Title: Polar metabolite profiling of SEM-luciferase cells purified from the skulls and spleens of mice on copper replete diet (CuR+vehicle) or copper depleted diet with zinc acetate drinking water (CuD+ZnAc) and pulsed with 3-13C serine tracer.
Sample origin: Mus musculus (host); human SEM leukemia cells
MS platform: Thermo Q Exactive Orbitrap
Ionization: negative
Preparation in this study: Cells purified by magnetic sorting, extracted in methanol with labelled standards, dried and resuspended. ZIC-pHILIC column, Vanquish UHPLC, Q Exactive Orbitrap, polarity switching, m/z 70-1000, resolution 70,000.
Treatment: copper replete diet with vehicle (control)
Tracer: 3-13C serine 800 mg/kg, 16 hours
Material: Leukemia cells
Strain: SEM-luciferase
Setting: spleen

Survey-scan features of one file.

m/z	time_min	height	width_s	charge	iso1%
227.202	5.72	2.5e5	15	-	-
153.992	5.74	9.8e5	23	-	-
395.942	5.74	7.9e5	9	-	-
394.894	5.74	3.3e5	16	-	-
155.976	5.74	3.1e5	9	-	-
834.905	5.76	8.2e5	36	-	-
129.031	5.76	6.3e5	95	-	-
395.176	5.78	9.4e5	16	-	-
246.043	5.78	4.9e5	16	-	-
154.994	5.78	3.5e5	28	-	-
257.868	5.78	3.4e5	9	-	-
126.968	5.78	3.3e5	13	-	-
310.978	5.78	2.9e5	15	-	-
167.989	5.78	2.7e5	8	-	-
228.951	5.80	3.8e5	16	-	-
179.056	5.80	3.4e5	6	-	-
291.009	5.80	3.0e5	9	-	-
166.015	5.81	4.6e5	31	-	-
137.025	5.81	4.6e5	8	-	-
96.009	5.83	4.8e5	13	-	-
234.970	5.83	4.0e5	15	-	-
243.990	5.85	3.5e5	14	-	-
122.086	5.87	3.5e6	23	-	-
330.048	5.87	3.4e6	5	-	-
306.971	5.87	7.2e5	6	-	-
476.957	5.89	3.9e5	9	-	-
201.026	5.91	1.2e6	27	-	-
394.917	5.91	6.9e5	12	-	-
495.977	5.91	6.1e5	25	-	-
161.036	5.91	4.1e5	20	-	-
364.053	5.91	3.0e5	14	-	-
88.108	5.91	2.1e5	10	-	-
394.751	5.93	9.1e5	18	-	-
277.997	5.93	4.1e5	6	-	-
141.017	5.97	3.4e6	36	-	-
120.070	5.97	1.9e6	21	-	-
153.993	5.97	6.3e5	20	-	-
378.972	5.97	4.8e5	46	-	-
165.077	5.97	4.8e5	22	-	-
352.982	5.97	2.5e5	6	-	-
